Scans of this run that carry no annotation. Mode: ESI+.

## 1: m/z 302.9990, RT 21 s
HIGH (over 50%) | 182.9640
MID (10 to 50%) | 153.9836 / 183.9650 / 196.9936 / 197.9913
LOW (up to 10%) | 108.9630 / 138.9692 / 138.9797 / 146.9075 / 154.9712 / 154.9881 / 179.9674 / 192.8950 / 195.9441 / 197.0500 / 222.9521 / 238.9211

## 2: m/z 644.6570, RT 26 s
HIGH (over 50%) | 240.8661
MID (10 to 50%) | 139.9138 / 139.9208 / 341.8197

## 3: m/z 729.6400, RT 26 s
HIGH (over 50%) | 240.8660 / 341.8170
MID (10 to 50%) | 139.9182 / 325.8449 / 341.8306 / 426.7976 / 442.7676
LOW (up to 10%) | 139.9084 / 343.8288 / 481.1451

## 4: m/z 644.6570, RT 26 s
HIGH (over 50%) | 139.9168 / 240.8673
MID (10 to 50%) | 341.8150
LOW (up to 10%) | 341.8283

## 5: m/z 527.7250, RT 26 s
HIGH (over 50%) | 139.9158
MID (10 to 50%) | 240.8665 / 464.8849

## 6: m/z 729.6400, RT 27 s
HIGH (over 50%) | 240.8694 / 341.8196
MID (10 to 50%) | 139.9167 / 325.8494 / 442.7755
LOW (up to 10%) | 139.9081 / 229.0494 / 325.8354 / 337.3363 / 426.7965 / 724.8452

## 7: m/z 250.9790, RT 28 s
HIGH (over 50%) | 97.0787
MID (10 to 50%) | 70.0296 / 70.0624 / 91.0561 / 117.9637 / 119.0905 / 119.9857 / 146.9996 / 147.0844 / 148.1119 / 153.0797 / 161.0154 / 164.0926 / 170.0658 / 175.0801 / 234.1059 / 235.0782 / 236.1075

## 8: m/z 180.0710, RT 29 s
HIGH (over 50%) | 135.1049
MID (10 to 50%) | 120.0813 / 121.0892 / 134.0965 / 162.0903
LOW (up to 10%) | 106.0667 / 107.0725 / 121.0816 / 122.0994 / 136.1043 / 136.1138

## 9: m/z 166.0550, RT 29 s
HIGH (over 50%) | 120.0814 / 121.0897
MID (10 to 50%) | 122.0924
LOW (up to 10%) | 77.0373 / 92.0522 / 94.0656 / 95.0658 / 106.0659 / 107.0505 / 107.0713 / 108.0815 / 122.1025 / 148.0756 / 148.1176 / 149.0469

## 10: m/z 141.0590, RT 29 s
HIGH (over 50%) | 82.0398 / 95.0632
MID (10 to 50%) | 53.0198 / 57.0471 / 68.0278 / 82.0462 / 82.0679 / 85.0523 / 96.0448 / 96.0868 / 99.0678 / 109.0790 / 110.0364 / 111.0897 / 114.0412
LOW (up to 10%) | 71.0164 / 79.0428 / 114.0495

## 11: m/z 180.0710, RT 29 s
HIGH (over 50%) | 134.0969 / 135.1040
MID (10 to 50%) | 107.0762 / 120.0816 / 121.0865 / 162.0924
LOW (up to 10%) | 89.0426 / 91.0604 / 106.0634 / 106.0694 / 121.0955 / 122.0907 / 122.0990 / 123.0977 / 132.0823 / 136.1107 / 163.0947

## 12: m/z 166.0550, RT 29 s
HIGH (over 50%) | 120.0815 / 121.0899
MID (10 to 50%) | 148.1139
LOW (up to 10%) | 77.0395 / 82.0696 / 91.0499 / 91.0559 / 93.0736 / 106.0663 / 107.0671 / 107.0746 / 122.0909 / 122.0990 / 148.0740 / 148.0833 / 149.0443 / 149.0511 / 151.0605

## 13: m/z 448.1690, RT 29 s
HIGH (over 50%) | 259.1185
MID (10 to 50%) | 284.1147 / 301.1489 / 406.1701
LOW (up to 10%) | 132.0385 / 164.0161 / 260.1181 / 301.1357 / 379.7823 / 403.2032 / 407.1799 / 431.2943

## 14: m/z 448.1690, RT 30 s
HIGH (over 50%) | 259.1185
MID (10 to 50%) | 260.1261 / 284.1121 / 284.1267 / 301.1440 / 302.1512 / 406.1738
LOW (up to 10%) | 132.0486 / 205.1461 / 220.0590 / 231.1695 / 235.0675 / 244.1677 / 292.0112 / 319.1457 / 330.0662 / 431.1726 / 432.1779

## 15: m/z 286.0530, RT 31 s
HIGH (over 50%) | 240.0791
MID (10 to 50%) | 112.0778 / 212.0720 / 222.0674 / 241.0902
LOW (up to 10%) | 91.0564 / 96.0448 / 97.0685 / 130.0849 / 162.9429 / 164.0640 / 168.1383 / 178.0470 / 187.0731 / 203.9771 / 213.0620 / 223.0721 / 268.0710

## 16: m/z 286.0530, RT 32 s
HIGH (over 50%) | 222.0663 / 240.0717 / 240.0821
MID (10 to 50%) | 213.0717 / 222.0591 / 241.0800
LOW (up to 10%) | 93.0442 / 108.0456 / 114.0511 / 148.0767 / 152.0183 / 181.0997 / 186.0734 / 197.1145 / 211.0449 / 213.0574 / 214.0906 / 268.0775

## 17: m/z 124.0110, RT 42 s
HIGH (over 50%) | 78.0349
MID (10 to 50%) | 80.0512
LOW (up to 10%) | 80.0578 / 81.0537 / 106.0345

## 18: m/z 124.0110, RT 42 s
HIGH (over 50%) | 78.0345 / 80.0506
MID (10 to 50%) | 79.0378
LOW (up to 10%) | 106.0331 / 108.0473 / 122.0157

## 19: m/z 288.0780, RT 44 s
HIGH (over 50%) | 108.0467
MID (10 to 50%) | 113.9171 / 119.0659 / 126.0563 / 129.9034 / 138.9743 / 146.9784 / 154.9673 / 202.9982
LOW (up to 10%) | 107.0652 / 109.9826 / 112.9730 / 134.0634 / 136.9809 / 139.9986 / 170.9956 / 176.1152 / 215.0390

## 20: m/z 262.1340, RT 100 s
HIGH (over 50%) | 244.1544
MID (10 to 50%) | 97.0277 / 144.0634 / 226.1425 / 245.1604
LOW (up to 10%) | 83.0928 / 96.0435 / 108.0467 / 115.0375 / 115.0453 / 144.0747 / 162.0839 / 226.1570

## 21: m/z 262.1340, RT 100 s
HIGH (over 50%) | 244.1543
MID (10 to 50%) | 97.0298 / 144.0664 / 226.1451
LOW (up to 10%) | 96.0415 / 96.0478 / 97.0381 / 112.1137 / 115.0399 / 127.0365 / 162.0687 / 162.0795 / 245.1527 / 245.1636

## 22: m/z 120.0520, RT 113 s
HIGH (over 50%) | 77.0399 / 103.0557
MID (10 to 50%) | 91.0532 / 91.0596 / 102.0475
LOW (up to 10%) | 78.0468 / 92.0528 / 92.0610 / 104.0643 / 118.0678

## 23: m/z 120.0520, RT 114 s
HIGH (over 50%) | 77.0389 / 103.0539
MID (10 to 50%) | 78.0453 / 91.0548
LOW (up to 10%) | 92.0616 / 93.0716 / 102.0510 / 104.0535 / 104.0599 / 118.0638

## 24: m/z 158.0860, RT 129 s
HIGH (over 50%) | 55.0542
MID (10 to 50%) | 56.0554 / 72.9360 / 83.0856
LOW (up to 10%) | 53.0359 / 70.0639 / 71.9301 / 72.9405 / 72.9840 / 72.9925 / 84.0944 / 103.9948 / 112.9694 / 115.0497 / 117.9606 / 130.0385 / 131.0603 / 145.0273

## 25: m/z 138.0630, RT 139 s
HIGH (over 50%) | 122.0609
MID (10 to 50%) | 55.9345 / 77.0459 / 80.0542 / 80.9471 / 81.0640 / 82.0478 / 94.0634 / 94.0671 / 95.0437 / 95.0807 / 104.0507 / 123.0664 / 123.0737 / 136.0810
LOW (up to 10%) | 67.0591 / 108.0786 / 110.0965

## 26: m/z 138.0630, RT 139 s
HIGH (over 50%) | 122.0588
MID (10 to 50%) | 67.0196 / 77.0379 / 77.0440 / 80.0491 / 93.0610 / 94.0673 / 95.0349 / 95.0771 / 96.0728 / 96.9640 / 108.0792 / 108.0867 / 110.0982 / 121.0240 / 123.0640 / 136.0732 / 136.0836

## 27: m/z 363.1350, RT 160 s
HIGH (over 50%) | 127.0552 / 163.0941 / 202.1264 / 303.1400 / 317.1650 / 321.2350
MID (10 to 50%) | 112.0790 / 137.0664 / 159.0827 / 172.0764 / 206.1003 / 214.1115 / 219.0706 / 236.0297 / 243.0490 / 286.9630 / 305.0916 / 320.1155

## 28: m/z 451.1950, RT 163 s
HIGH (over 50%) | 100.0569 / 193.0787 / 213.0000 / 280.8920 / 285.0449 / 294.1048 / 324.1460 / 359.0051 / 372.1739 / 404.1618
MID (10 to 50%) | 110.0774 / 130.0336 / 201.0400 / 223.9219 / 260.1193 / 265.0836 / 280.1649 / 364.9396

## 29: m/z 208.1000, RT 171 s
HIGH (over 50%) | 84.9607
MID (10 to 50%) | 108.0452 / 133.0592
LOW (up to 10%) | 85.9722 / 91.0598 / 93.0713 / 98.0984 / 106.0707 / 109.0466 / 120.9549 / 121.0914 / 126.0537 / 127.0525 / 134.0974 / 137.0990 / 146.0998 / 162.1265

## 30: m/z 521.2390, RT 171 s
HIGH (over 50%) | 157.1133 / 503.2469
MID (10 to 50%) | 173.0673 / 178.0680 / 216.0857 / 246.1190 / 276.1343 / 277.0505 / 280.9694 / 290.1581 / 303.9857 / 306.1743 / 332.9815 / 398.1345 / 441.1231 / 457.1990 / 503.2645 / 504.2559

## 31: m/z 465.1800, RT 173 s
HIGH (over 50%) | 231.1299 / 244.1578 / 342.6925 / 393.1789
MID (10 to 50%) | 121.0233 / 158.1189 / 162.0208 / 184.0995 / 186.0827 / 197.1296 / 208.1111 / 251.0917 / 269.1390 / 270.9394 / 383.9751 / 423.0984 / 447.1990 / 448.1001

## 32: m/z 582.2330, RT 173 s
HIGH (over 50%) | 195.0667
MID (10 to 50%) | 337.1170 / 418.1100 / 523.1847
LOW (up to 10%) | 162.0638 / 196.0704 / 202.0535 / 234.0836 / 267.0012 / 309.0512 / 352.8221 / 394.0566 / 403.1841 / 419.2395 / 500.1365 / 524.1926 / 542.1932 / 565.2294

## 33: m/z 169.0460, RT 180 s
HIGH (over 50%) | 115.0486 / 115.0570 / 142.0720
MID (10 to 50%) | 69.9353 / 87.9447 / 91.9041 / 93.0706 / 105.0085 / 111.0134 / 113.0455 / 115.0391 / 126.0657 / 128.0443 / 128.0555 / 129.0772 / 136.1069 / 142.0634

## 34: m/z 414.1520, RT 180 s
HIGH (over 50%) | 184.0759
MID (10 to 50%) | 104.1115 / 124.0492 / 137.0330 / 145.0544 / 151.9814 / 161.0492 / 184.0902 / 265.1205
LOW (up to 10%) | 114.1003 / 208.1089 / 258.1259 / 271.0589 / 284.0852 / 343.1877 / 347.0286 / 351.1724 / 375.0995

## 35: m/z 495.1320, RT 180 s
HIGH (over 50%) | 495.1362
MID (10 to 50%) | 137.0208 / 142.0604 / 166.0868 / 175.1194 / 183.0647 / 192.1064 / 227.0641 / 266.9971 / 275.1493 / 289.0855 / 344.1705 / 349.0909 / 356.1948 / 390.2204 / 409.1292 / 451.2575 / 458.9668

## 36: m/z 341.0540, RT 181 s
HIGH (over 50%) | 222.0237
MID (10 to 50%) | 223.0248
LOW (up to 10%) | 100.1170 / 137.0391 / 149.0067 / 150.0628 / 155.0152 / 165.0269 / 168.1807 / 171.0960 / 192.0094 / 192.0462 / 197.0951 / 212.1237 / 246.1617 / 258.1345 / 261.0481 / 301.0890

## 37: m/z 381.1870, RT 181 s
HIGH (over 50%) | 251.0931
MID (10 to 50%) | 114.1027 / 145.0269 / 149.0562 / 177.0533 / 177.0620 / 219.0629 / 219.0762 / 251.1102 / 363.1310
LOW (up to 10%) | 100.1118 / 121.1096 / 124.9937 / 193.0884 / 204.0406 / 231.1496 / 364.0939 / 372.1754

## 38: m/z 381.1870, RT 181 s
HIGH (over 50%) | 177.0543 / 251.0947
MID (10 to 50%) | 131.1316 / 145.0268 / 145.0385 / 177.0630 / 219.0667 / 252.0965
LOW (up to 10%) | 114.0985 / 114.1052 / 117.0356 / 175.0391 / 187.0464 / 209.0892 / 219.0786 / 266.0709 / 281.1347 / 322.1681

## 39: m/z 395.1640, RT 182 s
HIGH (over 50%) | 219.0659 / 265.0722
MID (10 to 50%) | 175.0411
LOW (up to 10%) | 114.1052 / 131.1334 / 266.0726 / 305.1645 / 306.1761 / 307.1796 / 336.1493 / 378.1724

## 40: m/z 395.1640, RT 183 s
HIGH (over 50%) | 219.0663 / 265.0718
MID (10 to 50%) | 175.0434
LOW (up to 10%) | 114.1008 / 131.1293 / 201.0522 / 220.0719 / 233.0450 / 266.0740 / 266.0880 / 305.1686 / 306.1642 / 306.1786

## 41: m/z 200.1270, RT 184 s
HIGH (over 50%) | 186.0429
MID (10 to 50%) | 72.9357 / 96.9344 / 96.9649 / 117.9367 / 152.0270 / 158.0509 / 158.0758 / 186.0354 / 186.0558
LOW (up to 10%) | 102.0609 / 105.0776 / 115.0621 / 116.9320 / 121.0908 / 145.0707 / 157.0871 / 158.0604

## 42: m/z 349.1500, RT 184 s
HIGH (over 50%) | 175.0594
MID (10 to 50%) | 83.0861 / 96.0414 / 99.0616 / 154.0611 / 174.0545 / 176.1178 / 176.1298 / 199.0278 / 228.0772 / 247.1171 / 252.0565 / 252.1034 / 263.0179 / 267.1019 / 269.0691 / 308.0931 / 331.1577

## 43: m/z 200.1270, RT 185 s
HIGH (over 50%) | 186.0432
MID (10 to 50%) | 72.9385 / 96.9611 / 99.0495 / 158.0465 / 158.0585 / 173.0722
LOW (up to 10%) | 72.9424 / 81.9994 / 90.9486 / 91.0466 / 96.9684 / 104.1126 / 112.1127 / 117.9413 / 118.9514 / 148.0778 / 154.0712

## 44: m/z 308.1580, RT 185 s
HIGH (over 50%) | 123.0819 / 130.0547 / 202.1641
MID (10 to 50%) | 95.0518 / 112.1123 / 117.0336 / 141.9060 / 145.0073 / 160.1077 / 166.1603 / 177.0578 / 191.0810 / 192.0788 / 207.1004 / 216.0642 / 232.1112 / 245.0975 / 269.0538

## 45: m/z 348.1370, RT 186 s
HIGH (over 50%) | 174.0531
MID (10 to 50%) | 114.1108 / 115.0928 / 116.0719 / 174.0648 / 175.0587 / 175.1212 / 175.1300
LOW (up to 10%) | 70.0649 / 114.0991 / 120.0370 / 121.0705 / 163.0431 / 201.0001 / 259.0492 / 266.0689 / 289.0578 / 289.0974

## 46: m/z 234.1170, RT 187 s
HIGH (over 50%) | 159.1078 / 188.1483
MID (10 to 50%) | 134.1057 / 146.0582 / 152.0683 / 152.0747 / 159.0964 / 160.1123 / 174.1328 / 175.1319 / 187.0908 / 198.1275
LOW (up to 10%) | 145.0670 / 145.0916 / 158.0970 / 160.0898 / 171.0243 / 172.1116

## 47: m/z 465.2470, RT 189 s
HIGH (over 50%) | 393.2451
MID (10 to 50%) | 345.1794 / 393.2623 / 394.2574 / 405.2517
LOW (up to 10%) | 133.1045 / 140.0408 / 190.9850 / 231.0911 / 247.1480 / 304.1973 / 317.1293 / 327.1690 / 368.9851 / 369.8154 / 405.1421 / 421.2188 / 422.2715

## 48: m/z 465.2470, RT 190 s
HIGH (over 50%) | 393.2520 / 405.2524
MID (10 to 50%) | 170.1156 / 220.0677 / 225.0667 / 238.1502 / 278.0058 / 279.1180 / 286.1599 / 295.1158 / 321.1057 / 360.0677 / 361.1707 / 394.2477 / 405.2094 / 405.2723 / 406.2385 / 447.3094

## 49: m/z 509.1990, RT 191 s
HIGH (over 50%) | 509.2058
MID (10 to 50%) | 184.0743 / 215.0826 / 252.1196 / 254.0951 / 291.0677 / 302.0239 / 321.1910 / 330.1165 / 355.2188 / 356.1115 / 382.0787 / 405.1714 / 414.3546 / 425.1738 / 425.2876 / 450.2245 / 481.2626

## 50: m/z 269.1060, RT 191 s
HIGH (over 50%) | 57.0365 / 79.0558 / 120.0477 / 131.0902 / 139.0544 / 146.0659 / 151.9973 / 163.0771 / 165.0060 / 170.0730 / 181.0771 / 225.0502 / 226.1208 / 234.0754 / 255.0606
MID (10 to 50%) | 131.0358 / 143.0869 / 188.0051

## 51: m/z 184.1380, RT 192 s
HIGH (over 50%) | 140.0516 / 167.0634
MID (10 to 50%) | 84.9597 / 108.0567 / 112.1181 / 143.0751 / 157.0768
LOW (up to 10%) | 67.0566 / 77.0303 / 77.0438 / 88.0279 / 91.0534 / 98.9602 / 102.9561 / 105.0746 / 110.0295 / 121.0680 / 169.0888

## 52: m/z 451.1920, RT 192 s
HIGH (over 50%) | 141.0368 / 149.0800 / 263.1274 / 269.1312 / 300.0507 / 302.0811 / 349.0338 / 392.2086 / 397.1790 / 405.1751 / 407.2693
MID (10 to 50%) | 143.0812 / 198.0980 / 275.1038 / 326.0241 / 329.0583 / 393.9369 / 434.2719

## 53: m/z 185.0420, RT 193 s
HIGH (over 50%) | 140.0508 / 167.0587 / 167.0689
MID (10 to 50%) | 84.9600 / 91.0546 / 98.9644 / 116.0503 / 141.0533 / 168.0675
LOW (up to 10%) | 77.0410 / 96.0950 / 121.0642 / 129.0813 / 130.0655 / 130.0766 / 131.0641 / 142.0527 / 170.0876

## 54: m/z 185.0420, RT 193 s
HIGH (over 50%) | 167.0628
MID (10 to 50%) | 84.9624 / 140.0493 / 140.0578
LOW (up to 10%) | 86.0923 / 121.0631 / 130.0632 / 141.0599 / 141.0689 / 157.0792 / 168.0624 / 168.0691

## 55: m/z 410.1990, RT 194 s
HIGH (over 50%) | 266.1823 / 323.0533
MID (10 to 50%) | 61.0480 / 79.0573 / 147.0301 / 197.0769 / 210.0563 / 232.0691 / 240.1364 / 250.0592 / 251.0566 / 263.1493 / 266.1520 / 266.1949 / 295.1234 / 366.1113 / 372.9476 / 382.9780

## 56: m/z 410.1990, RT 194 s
HIGH (over 50%) | 201.0136 / 266.1808 / 267.1909 / 410.2000
MID (10 to 50%) | 60.0418 / 101.0242 / 106.0299 / 112.1129 / 144.1221 / 185.0459 / 202.1705 / 213.0471 / 221.0136 / 245.0395 / 262.0563 / 267.2015 / 309.1900 / 324.0438

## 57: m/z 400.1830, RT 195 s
HIGH (over 50%) | 184.0691 / 184.0810
MID (10 to 50%) | 104.1120 / 197.1268 / 382.2013
LOW (up to 10%) | 116.0344 / 126.0590 / 137.0617 / 185.0849 / 197.0725 / 275.0992 / 278.0346 / 285.0440 / 288.2029 / 307.1773 / 309.0621 / 364.3026 / 365.0257

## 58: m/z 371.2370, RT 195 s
HIGH (over 50%) | 210.1484
MID (10 to 50%) | 111.0470 / 120.0900 / 211.1536 / 227.1728
LOW (up to 10%) | 100.1054 / 114.0932 / 128.0662 / 164.1126 / 182.1548 / 191.0900 / 227.1409 / 227.1531 / 228.1636 / 244.2005 / 257.0255 / 265.1591 / 309.2158

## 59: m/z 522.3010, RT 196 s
HIGH (over 50%) | 127.0790
MID (10 to 50%) | 145.8536 / 212.1223 / 245.1352 / 256.1207 / 258.1296 / 262.0949 / 263.1570 / 272.0657 / 289.1349 / 298.1723 / 322.0213 / 348.6882 / 404.8385 / 415.0879 / 468.6955 / 482.1952 / 505.1677

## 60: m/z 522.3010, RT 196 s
HIGH (over 50%) | 145.0537 / 202.9424 / 281.1571 / 284.0793 / 297.9893 / 298.0503 / 307.1549 / 309.1401 / 326.1291 / 340.0149 / 367.8617 / 383.6974 / 445.2422 / 452.2166 / 462.0381 / 463.2910 / 468.0713 / 493.3052

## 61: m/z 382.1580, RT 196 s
HIGH (over 50%) | 70.0648 / 130.0903
MID (10 to 50%) | 70.0697 / 91.0517 / 91.0586 / 108.0802 / 109.0290 / 110.0976 / 126.0562 / 127.0404 / 128.0757 / 130.0790 / 140.0344 / 160.1150 / 161.1124 / 187.0646 / 208.1308 / 256.1195

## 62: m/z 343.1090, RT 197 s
HIGH (over 50%) | 220.9548
MID (10 to 50%) | 181.0839 / 216.9668 / 217.9686 / 261.9817
LOW (up to 10%) | 71.0571 / 111.0471 / 157.0468 / 178.1318 / 179.0983 / 199.1390 / 215.9632 / 216.9608 / 219.0668 / 219.9551 / 230.0163 / 261.9508 / 262.1058

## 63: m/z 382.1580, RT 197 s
HIGH (over 50%) | 70.0667 / 91.0551 / 130.0861 / 160.1118
MID (10 to 50%) | 70.0621 / 81.0693 / 108.0811 / 110.0618 / 110.0678 / 110.0941 / 112.0784 / 127.0415 / 130.0943 / 190.1258 / 208.1371 / 256.1190 / 274.1280 / 336.1892

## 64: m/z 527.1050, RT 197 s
HIGH (over 50%) | 162.0372
MID (10 to 50%) | 162.0469
LOW (up to 10%) | 85.0336 / 139.9189 / 156.0784 / 163.0414 / 214.2350 / 255.0277 / 276.0104 / 302.0955 / 304.2190 / 310.0730 / 403.1034 / 413.0855 / 441.0232 / 464.2231 / 468.2186 / 510.2204

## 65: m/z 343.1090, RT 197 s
HIGH (over 50%) | 220.9478 / 220.9566
MID (10 to 50%) | 133.0913 / 153.0357 / 172.0836 / 181.0823 / 209.0620 / 211.0430 / 216.9649 / 217.9822 / 223.1018 / 262.1130
LOW (up to 10%) | 88.0453 / 109.0665 / 149.0218 / 150.1031 / 176.9631 / 217.9935

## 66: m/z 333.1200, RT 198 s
HIGH (over 50%) | 204.9806
MID (10 to 50%) | 204.9912 / 205.9951 / 234.1102 / 252.0896
LOW (up to 10%) | 84.0835 / 137.1014 / 144.0214 / 160.9971 / 173.0740 / 198.0903 / 231.0583 / 251.1046 / 252.0380 / 269.1462 / 279.1296 / 287.1126 / 288.0906

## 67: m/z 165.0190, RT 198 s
HIGH (over 50%) | 150.0250
MID (10 to 50%) | 123.0123 / 124.0209
LOW (up to 10%) | 80.0525 / 83.0630 / 92.0498 / 95.0918 / 96.0042 / 96.0459 / 107.0720 / 108.0512 / 109.0962 / 110.0137 / 115.0525 / 122.0877 / 123.0257 / 131.0503 / 151.0397

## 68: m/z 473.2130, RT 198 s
HIGH (over 50%) | 177.0564 / 306.1779 / 393.2084 / 408.2067
MID (10 to 50%) | 99.0512 / 114.1046 / 125.0617 / 131.1369 / 133.0874 / 175.1049 / 182.1047 / 196.1347 / 214.0464 / 280.1155 / 353.0863 / 389.1722 / 394.2418 / 420.2609

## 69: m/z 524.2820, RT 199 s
HIGH (over 50%) | 328.1888
MID (10 to 50%) | 231.1357 / 232.1376 / 329.1940
LOW (up to 10%) | 127.0785 / 197.1296 / 248.1455 / 254.0398 / 281.1400 / 299.0506 / 323.2448 / 329.1836 / 346.0172 / 351.0722 / 375.6731 / 409.1057 / 488.1445 / 507.2112

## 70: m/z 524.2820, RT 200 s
HIGH (over 50%) | 328.1905
MID (10 to 50%) | 197.1322 / 229.1267 / 231.1384 / 286.2083 / 329.1854
LOW (up to 10%) | 142.0540 / 174.0933 / 231.1242 / 266.1099 / 273.0736 / 288.1324 / 317.9319 / 339.1014 / 345.9504 / 371.0374 / 411.1162 / 443.2027

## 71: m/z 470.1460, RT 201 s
HIGH (over 50%) | 162.0380
MID (10 to 50%) | 163.0428

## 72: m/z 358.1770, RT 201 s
HIGH (over 50%) | 103.0412
MID (10 to 50%) | 81.0723 / 87.0443 / 131.0729 / 177.1172 / 252.1073 / 267.0662 / 271.0943 / 314.0674
LOW (up to 10%) | 89.0651 / 134.0891 / 161.0931 / 180.1055 / 210.1594 / 229.8729 / 253.0311 / 294.0431 / 297.1365

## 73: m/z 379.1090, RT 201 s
HIGH (over 50%) | 266.1848
MID (10 to 50%) | 246.1118
LOW (up to 10%) | 83.0481 / 122.0304 / 131.0350 / 197.0524 / 202.1385 / 215.0891 / 226.0964 / 246.0042 / 266.2101 / 277.0941 / 278.0118 / 278.1403 / 280.1218 / 288.1277 / 319.1663 / 339.0549

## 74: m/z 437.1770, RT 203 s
HIGH (over 50%) | 261.1396 / 309.0504
MID (10 to 50%) | 72.0844 / 144.0503 / 148.0813 / 156.0795 / 242.1530 / 249.1348 / 295.2119 / 296.1119 / 303.1498 / 320.1221 / 331.1864 / 351.1354 / 358.0787 / 359.1364 / 419.2061 / 421.1534

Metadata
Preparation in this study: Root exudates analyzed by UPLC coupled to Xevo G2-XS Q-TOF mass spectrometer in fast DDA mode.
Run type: pooled QC
Title: CoverCrop RootExudates LCMS/MS DDA
Tags: cover crops
